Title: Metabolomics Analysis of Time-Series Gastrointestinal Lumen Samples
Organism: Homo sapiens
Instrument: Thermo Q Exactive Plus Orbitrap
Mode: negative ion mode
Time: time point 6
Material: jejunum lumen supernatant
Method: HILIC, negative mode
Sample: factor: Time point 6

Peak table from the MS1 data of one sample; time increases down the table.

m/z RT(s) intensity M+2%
119.945 879 1.1e5 -
85.003 879 7.1e4 -
133.013 879 3.6e5 -
98.938 880 1.0e5 -
85.003 880 9.7e4 -
84.008 880 1.8e5 -
61.987 880 3.1e5 -
101.932 881 2.7e5 -
89.023 882 3.7e5 -
61.987 882 3.3e5 -
75.007 882 1.1e5 -
112.984 882 4.6e5 -
133.013 882 3.5e5 -
101.932 882 3.1e5 -
98.938 882 1.2e5 -
98.938 884 1.1e5 -
75.007 884 1.1e5 -
112.984 884 4.6e5 -
89.023 884 3.6e5 -
102.955 884 1.2e5 -
85.003 885 8.1e4 -
94.924 885 3.3e5 -
132.866 885 1.2e5 -
116.024 885 1.1e5 -
84.008 885 1.5e5 -
96.959 885 1.4e5 -
84.008 886 2.2e5 -
133.013 886 3.3e5 -
92.927 886 4.2e5 -
134.893 886 2.6e5 -
65.013 886 2.2e5 -
75.007 887 1.1e5 -
133.013 887 3.5e5 -
134.893 887 2.9e5 -
119.945 887 1.0e5 -
101.932 888 3.3e5 -
102.955 888 1.1e5 -
89.023 889 3.8e5 -
84.008 890 1.4e5 -
112.984 890 4.6e5 -
133.013 890 3.4e5 -
85.003 890 8.2e4 -
112.984 891 4.6e5 -
75.007 892 1.2e5 -
121.028 892 7.3e4 -
87.007 892 9.3e4 -
89.023 892 3.6e5 -
112.984 892 4.5e5 -
133.013 892 3.5e5 -
101.932 893 3.4e5 -
132.866 893 1.2e5 -
119.945 893 1.1e5 -
94.924 893 3.0e5 -
133.013 893 3.4e5 -
89.023 894 4.2e5 -
112.984 894 4.6e5 -
85.003 894 7.5e4 -
101.932 895 3.6e5 -
94.924 895 3.1e5 -
132.866 895 1.2e5 -
92.927 896 4.0e5 -
94.924 896 2.9e5 -
61.987 896 4.0e5 -
119.945 896 1.1e5 -
89.023 896 3.8e5 -
89.023 897 4.0e5 -
94.924 897 2.9e5 -
75.007 897 1.1e5 -
87.007 897 8.6e4 -
75.007 898 1.0e5 -
94.924 899 2.8e5 -
133.013 900 3.3e5 -
